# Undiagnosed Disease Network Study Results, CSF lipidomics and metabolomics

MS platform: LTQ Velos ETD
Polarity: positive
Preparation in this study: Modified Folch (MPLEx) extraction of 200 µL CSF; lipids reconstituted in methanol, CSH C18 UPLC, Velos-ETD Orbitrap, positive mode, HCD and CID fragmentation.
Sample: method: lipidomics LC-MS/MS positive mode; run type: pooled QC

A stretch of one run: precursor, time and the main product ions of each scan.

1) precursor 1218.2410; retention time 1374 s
573.2872: 62
574.1957: 100
575.1111: 14
593.3234: 36
627.9361: 20
847.5039: 12
887.5237: 12
898.7321: 74
906.5983: 9
1023.7634: 11
1030.8273: 19
1056.5342: 15
1057.8571: 10
1131.4454: 29
1133.8496: 26
1141.6498: 19
1145.8420: 15
1148.1875: 25
1157.0311: 18
1159.3684: 36
1160.4811: 13
1173.2118: 20
1175.9651: 12
1177.0317: 10
1181.4496: 15
1182.9147: 9
1200.3333: 25
1201.0596: 17

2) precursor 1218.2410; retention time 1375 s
501.1134: 8
565.4316: 8
573.2007: 100
574.0109: 38
591.4342: 9
593.3592: 11
597.3514: 11
602.4446: 9
626.1333: 14
813.8113: 11
877.4644: 11
898.7562: 22
899.6367: 10
922.4724: 11
933.5550: 7
950.2986: 11
1006.9202: 7
1030.9534: 8
1066.9447: 17
1067.5673: 12
1068.7590: 21
1077.5520: 8
1132.9945: 20
1176.7885: 11
1182.9327: 10
1186.8315: 11
1199.9095: 19
1200.9757: 12

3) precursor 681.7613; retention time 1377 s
134.0607: 6
152.0712: 100
153.0747: 6
381.2880: 20
382.2913: 4
471.5642: 13

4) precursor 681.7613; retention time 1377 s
152.1056: 12
381.3158: 100
382.1907: 7
470.9975: 16

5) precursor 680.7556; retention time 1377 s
152.0679: 13
380.3466: 5
381.3265: 100
382.2954: 3
469.7578: 12

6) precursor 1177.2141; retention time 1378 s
465.3583: 19
551.4998: 7
561.0877: 23
733.5046: 33
757.1107: 8
758.1617: 31
837.0153: 19
917.5182: 19
1032.7609: 36
1035.6504: 8
1046.6388: 63
1059.8047: 8
1070.3733: 25
1071.1797: 32
1089.9458: 16
1091.7611: 14
1093.2158: 100
1093.9481: 11
1107.1774: 25
1115.3949: 18
1118.9810: 20
1120.1833: 20
1129.1787: 54
1131.1484: 7
1132.0670: 7
1136.6550: 7
1160.0735: 30
1161.1372: 50

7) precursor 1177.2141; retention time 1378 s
299.2713: 25
472.6550: 21
652.4354: 15
700.5639: 11
823.6531: 28
833.0549: 11
835.8751: 41
853.4495: 13
855.1722: 20
908.9596: 28
1004.1371: 33
1027.0806: 28
1046.5803: 21
1070.0754: 26
1091.9868: 100
1092.9148: 27
1102.2789: 29
1111.5857: 19
1113.5836: 12
1117.1465: 24
1118.9026: 65
1128.4897: 13
1129.9854: 14
1135.9662: 12
1142.1595: 29
1158.7037: 13
1159.8616: 12
1160.5244: 14

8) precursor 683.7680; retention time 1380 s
152.0426: 15
153.0684: 6
381.3432: 74
382.2968: 100
383.2625: 28
471.6882: 67
473.5302: 39

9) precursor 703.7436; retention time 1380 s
702.8632: 23
703.7463: 100

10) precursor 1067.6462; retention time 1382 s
787.3320: 13
843.3969: 82
899.4588: 100
955.5209: 100
1011.5827: 17

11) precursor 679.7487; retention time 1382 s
134.0606: 3
152.0712: 100
381.2878: 34
469.5509: 34
679.7501: 6

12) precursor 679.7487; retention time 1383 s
152.0610: 17
380.3465: 8
381.3305: 100
468.7668: 6

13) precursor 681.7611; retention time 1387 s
134.0605: 5
152.0711: 100
381.2874: 14
471.5635: 12

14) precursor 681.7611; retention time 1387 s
152.0504: 8
381.2592: 62
382.2253: 5
471.5387: 100

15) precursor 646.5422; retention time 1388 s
379.9611: 6
381.3687: 15
408.4473: 51
409.3591: 8
418.4861: 4
436.4298: 100
437.3013: 17

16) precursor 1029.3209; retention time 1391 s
163.0609: 4
207.0699: 4
223.0647: 8
237.0802: 100
238.0806: 37
239.0766: 23
240.0779: 4
311.0982: 6

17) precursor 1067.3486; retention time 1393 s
955.6524: 15
1011.7872: 100

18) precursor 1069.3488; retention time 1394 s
503.0536: 5
504.0903: 11
601.3648: 5
604.6474: 3
684.8420: 4
740.6818: 5
759.7131: 27
760.5250: 9
784.6177: 6
785.6048: 19
787.5898: 37
788.5297: 56
812.6495: 9
813.5825: 11
815.6681: 5
835.8030: 9
882.0954: 5
901.6985: 4
907.8304: 3
953.4532: 5
957.6076: 8
979.1993: 10
1009.7697: 12
1013.6996: 100
1033.0541: 8
1051.7114: 5

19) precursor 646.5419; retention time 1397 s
152.0564: 10
380.2670: 78
408.2871: 17
436.3256: 100

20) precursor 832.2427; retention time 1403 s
147.0664: 10
149.0455: 28
167.0560: 3
207.0333: 6
221.0853: 47
225.0439: 16
239.0961: 12
267.0001: 11
281.0525: 49
285.0110: 18
299.0630: 30
326.9669: 6
341.0193: 27
344.9779: 7
355.0714: 100
359.0302: 16
400.9864: 13
415.0387: 23
429.0907: 6

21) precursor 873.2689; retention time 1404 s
309.3466: 51
310.3529: 8
443.3079: 14
473.3738: 13
547.3339: 27
575.3277: 13
578.4966: 13
590.4559: 10
634.6340: 11
643.3664: 10
677.4195: 11
689.5844: 18
710.7023: 20
742.5425: 15
757.8656: 16
783.8821: 12
787.8165: 18
813.6818: 100
814.7137: 54
835.3835: 16
837.5999: 29
838.5660: 15
851.2953: 13
853.6310: 9
854.6577: 12
855.6331: 37
856.6624: 28
867.8190: 16

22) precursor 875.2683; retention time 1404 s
184.1166: 8
193.1005: 10
247.2836: 15
295.1318: 28
355.3365: 8
383.2418: 22
438.4529: 8
545.5530: 38
645.4151: 9
650.3888: 8
667.0395: 27
689.7136: 16
691.8438: 9
692.5615: 23
699.6400: 14
712.5426: 19
713.7921: 23
751.6065: 22
814.9897: 20
815.7544: 20
816.7214: 100
823.4897: 17
824.6066: 16
839.4874: 16
845.5533: 55
848.2467: 8
851.5577: 14
857.6188: 35

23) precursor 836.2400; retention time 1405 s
147.0663: 17
149.0455: 43
151.0420: 15
221.0853: 59
222.0860: 24
223.0814: 36
225.0439: 17
227.0403: 13
239.0960: 16
281.0526: 39
282.0529: 27
283.0500: 44
285.0112: 18
287.0075: 17
299.0627: 21
300.0630: 16
301.0603: 23
341.0181: 13
342.0205: 15
343.0168: 31
355.0707: 54
356.0717: 52
357.0693: 100
358.0695: 34
359.0655: 28
361.0268: 14
417.0367: 24
652.6032: 21

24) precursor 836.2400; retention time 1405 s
267.0636: 6
268.9542: 7
281.1547: 20
282.1633: 10
283.0433: 17
284.0855: 6
284.9810: 5
301.1159: 5
342.9728: 5
355.0781: 51
356.0468: 51
357.0475: 100
358.1494: 39
359.0484: 26
431.0712: 10
432.1216: 7
433.1236: 5
503.2372: 5
504.0928: 6
505.0750: 19
506.1381: 9
507.0828: 14
579.1195: 5
580.1758: 5
581.1330: 6
776.6309: 15
777.6946: 8
819.2053: 13

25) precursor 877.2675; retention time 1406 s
184.2119: 32
285.2489: 8
467.3065: 8
535.9634: 10
548.4769: 20
577.3290: 15
589.3481: 11
595.6870: 9
603.6104: 13
690.9685: 16
693.6027: 11
694.6651: 20
714.9263: 11
721.4641: 19
733.3372: 9
741.5660: 27
757.5934: 8
771.6816: 23
791.8704: 14
811.7300: 18
813.7003: 8
818.1566: 100
840.1999: 8
842.3203: 9
843.5293: 11
858.5834: 13
859.5311: 70
868.3470: 8

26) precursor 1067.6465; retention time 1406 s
843.3974: 3
899.4592: 19
955.5212: 100
1011.5853: 16

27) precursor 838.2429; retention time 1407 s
146.9823: 24
149.0452: 12
151.0419: 9
221.0849: 13
222.0850: 8
223.0817: 15
281.0517: 8
282.0527: 6
283.0493: 17
284.0499: 8
285.0459: 6
287.0078: 5
301.0607: 10
343.0163: 6
344.0173: 6
355.0713: 11
356.0724: 11
357.0690: 31
358.0694: 20
359.0667: 23
360.0662: 6
417.0350: 6
419.0339: 7
632.6354: 6
654.6172: 100
655.6226: 24
778.6115: 54
779.6148: 14

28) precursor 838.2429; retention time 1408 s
268.9614: 4
281.0311: 5
282.0685: 5
283.0516: 10
284.0529: 6
285.0382: 5
355.0783: 12
356.1242: 16
357.0863: 43
358.0759: 32
359.0740: 33
360.0892: 9
361.0794: 6
431.1186: 5
432.1172: 5
433.1025: 5
505.1575: 5
506.1407: 6
507.1326: 10
508.1412: 5
509.1465: 4
654.7595: 3
778.7233: 100
779.6963: 39
791.6351: 3
821.2797: 6

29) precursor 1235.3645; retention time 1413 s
589.3757: 22
610.4912: 20
901.8597: 22
969.8541: 27
1000.2117: 19
1085.8856: 32
1086.8643: 39
1097.8668: 34
1116.7683: 23
1117.9703: 46
1120.2183: 32
1151.0309: 37
1151.7755: 36
1153.9635: 29
1173.8505: 22
1175.8859: 42
1176.6549: 61
1178.1019: 52
1178.9635: 27
1187.1898: 100
1189.7992: 26
1190.9307: 24
1192.5673: 30
1198.8210: 26
1199.6714: 20
1201.1299: 45
1217.8975: 49
1219.3116: 32

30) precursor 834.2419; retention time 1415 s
147.0661: 8
149.0457: 27
184.0741: 100
207.0338: 7
221.0855: 39
222.0857: 7
225.0443: 13
239.0972: 9
266.9998: 9
281.0525: 37
282.0520: 12
283.0492: 14
285.0115: 12
286.0118: 5
299.0628: 19
300.0638: 8
301.0599: 6
341.0181: 13
343.0170: 11
355.0714: 51
356.0724: 23
357.0688: 31
359.0299: 8
361.0285: 5
400.9855: 5
402.9807: 5
415.0397: 7
417.0345: 8

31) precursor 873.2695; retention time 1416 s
309.3860: 31
393.2130: 6
473.1963: 5
571.6639: 7
572.7420: 7
603.0551: 10
605.5764: 7
634.5331: 7
652.7380: 8
657.3417: 7
757.4079: 5
760.0202: 6
787.8997: 6
796.7988: 23
812.8424: 34
813.7890: 100
814.6924: 37
815.5618: 10
821.4581: 6
826.8316: 7
834.8025: 7
837.7237: 10
838.6646: 9
839.6920: 7
841.7480: 6
854.9670: 26
855.7821: 28
856.7485: 12

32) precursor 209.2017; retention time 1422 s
111.0772: 4
125.1164: 4
135.1432: 7
149.0482: 52
167.1173: 48
181.0981: 5
191.1085: 100
206.2404: 6

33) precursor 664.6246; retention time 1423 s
311.3055: 100
354.3600: 4
356.3705: 4
608.4071: 13
629.5374: 6
646.5901: 4
647.5085: 5
664.6308: 73

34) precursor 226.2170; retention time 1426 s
86.1146: 57
100.1293: 63
123.0752: 14
140.1811: 4
141.1015: 31
154.1987: 2
166.1123: 53
167.1449: 37
169.1821: 5
180.1657: 3
184.1557: 3
185.0986: 3
208.1293: 15
209.1780: 8
226.2188: 100

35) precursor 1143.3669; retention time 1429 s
389.4238: 52
395.2466: 31
529.4200: 29
661.7782: 55
693.5126: 62
697.6016: 27
790.4430: 58
798.6402: 70
815.0601: 90
815.8934: 100
859.7774: 64
860.5502: 92
875.4431: 76
888.9586: 55
902.8810: 53
993.6997: 84
1036.7424: 40
1046.3772: 32
1055.3311: 51
1058.9624: 82
1069.1996: 100
1083.7665: 36
1085.2031: 57
1086.3191: 35
1087.7924: 66
1101.2112: 29
1102.9712: 48
1124.8850: 42

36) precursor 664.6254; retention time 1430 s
309.3212: 75
311.2983: 83
354.3543: 3
356.3222: 4
607.5112: 3
608.4026: 19
629.5319: 9
646.5546: 6
647.5142: 7
664.6217: 100

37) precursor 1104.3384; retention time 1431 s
1053.6156: 6
1055.1263: 100

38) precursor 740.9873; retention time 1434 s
134.0606: 5
152.0712: 100
153.0747: 4
440.5135: 17
472.5700: 14

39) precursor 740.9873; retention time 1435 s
152.0249: 5
440.4924: 92
441.4507: 6
472.5555: 100
473.5120: 7

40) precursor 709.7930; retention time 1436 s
134.0607: 7
152.0712: 100
153.0748: 7
390.3026: 4
409.3191: 20
410.3226: 4
453.5537: 5
471.5642: 14

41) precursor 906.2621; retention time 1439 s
147.0663: 14
149.0455: 42
167.0560: 4
207.0332: 13
221.0852: 73
225.0438: 34
239.0959: 17
266.9999: 14
281.0523: 52
285.0107: 23
295.1045: 5
299.0628: 33
324.9871: 3
326.9666: 6
341.0190: 86
344.9773: 7
355.0713: 100
359.0300: 55
400.9862: 18
415.0384: 20
418.9974: 5
429.0902: 33
475.0058: 5
489.0564: 3

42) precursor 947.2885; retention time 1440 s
353.4098: 29
398.2981: 28
488.8752: 57
504.1080: 42
514.1901: 21
589.3890: 26
607.6072: 42
613.2986: 21
662.6364: 37
731.7153: 31
772.3045: 61
775.5355: 26
790.1538: 35
826.6906: 69
840.8372: 43
861.6602: 58
862.4677: 27
863.8099: 52
870.0309: 27
872.7500: 44
886.8557: 53
887.8773: 72
888.9947: 43
903.0447: 31
911.7556: 32
912.7931: 94
928.8827: 100
929.8783: 45

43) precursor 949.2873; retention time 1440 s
280.2580: 20
355.2219: 11
408.2568: 17
429.2339: 19
494.3976: 10
532.7710: 11
557.3085: 15
559.1721: 14
565.2418: 17
593.6216: 22
693.5265: 11
710.7574: 12
716.7546: 18
771.2962: 12
789.1226: 13
809.6829: 15
818.8736: 12
837.5014: 12
863.8414: 100
864.8341: 51
888.7711: 17
890.7693: 15
895.7322: 12
911.7144: 9
913.8412: 18
930.7455: 14
931.7050: 49
932.8992: 24

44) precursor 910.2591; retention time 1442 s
221.0822: 4
266.9681: 5
269.0689: 3
281.1169: 10
282.0081: 4
282.9951: 10
285.0301: 4
301.0771: 3
341.1003: 13
342.0303: 10
343.0179: 19
344.1334: 5
355.0411: 29
356.0515: 27
357.0791: 51
358.0552: 18
359.0984: 14
361.0887: 4
429.0752: 37
430.0936: 54
431.1107: 100
432.0878: 44
433.0914: 38
505.1771: 5
506.1343: 4
507.2213: 4
654.1308: 4
893.3392: 16

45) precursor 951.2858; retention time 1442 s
357.0787: 32
648.6371: 52
684.5041: 49
711.7590: 32
712.7656: 94
727.4920: 44
730.1474: 32
731.0875: 36
731.9896: 66
733.4449: 45
773.4982: 62
839.8242: 92
863.1440: 72
864.4335: 80
865.7852: 68
866.8235: 85
870.8308: 35
873.7438: 34
891.8171: 43
892.7803: 100
893.7657: 89
905.0559: 69
907.2581: 54
913.7806: 94
914.8592: 58
918.5898: 32
933.9855: 98
934.7966: 52

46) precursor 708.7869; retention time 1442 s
152.0419: 8
408.4668: 5
409.3231: 88
469.5466: 11
470.5449: 100

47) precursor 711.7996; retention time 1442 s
134.0606: 6
152.0712: 100
153.0746: 29
409.3185: 8
410.3218: 12
411.3249: 3
471.5639: 4
472.5666: 8

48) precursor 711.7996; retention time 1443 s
152.0892: 11
153.0875: 3
409.3997: 59
410.3217: 89
411.2833: 18
471.6887: 66
472.5697: 100
473.4936: 21

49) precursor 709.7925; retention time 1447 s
152.0842: 9
409.3786: 81
410.3577: 37
470.7966: 7
471.6536: 100

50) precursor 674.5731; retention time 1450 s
152.0636: 10
408.3368: 98
436.3688: 100

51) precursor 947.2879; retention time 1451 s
420.1776: 17
480.9652: 26
558.5015: 23
561.3628: 18
607.5216: 16
621.6164: 18
644.7501: 25
659.4000: 17
668.4643: 20
693.4496: 21
729.6943: 38
756.9703: 17
797.4276: 36
806.1130: 23
838.0576: 20
839.1379: 19
849.0464: 24
862.6631: 34
886.8638: 21
887.8873: 78
888.8433: 47
889.8160: 37
911.8723: 100
916.8615: 51
929.1326: 94
929.9938: 91
930.7236: 54
938.8705: 24
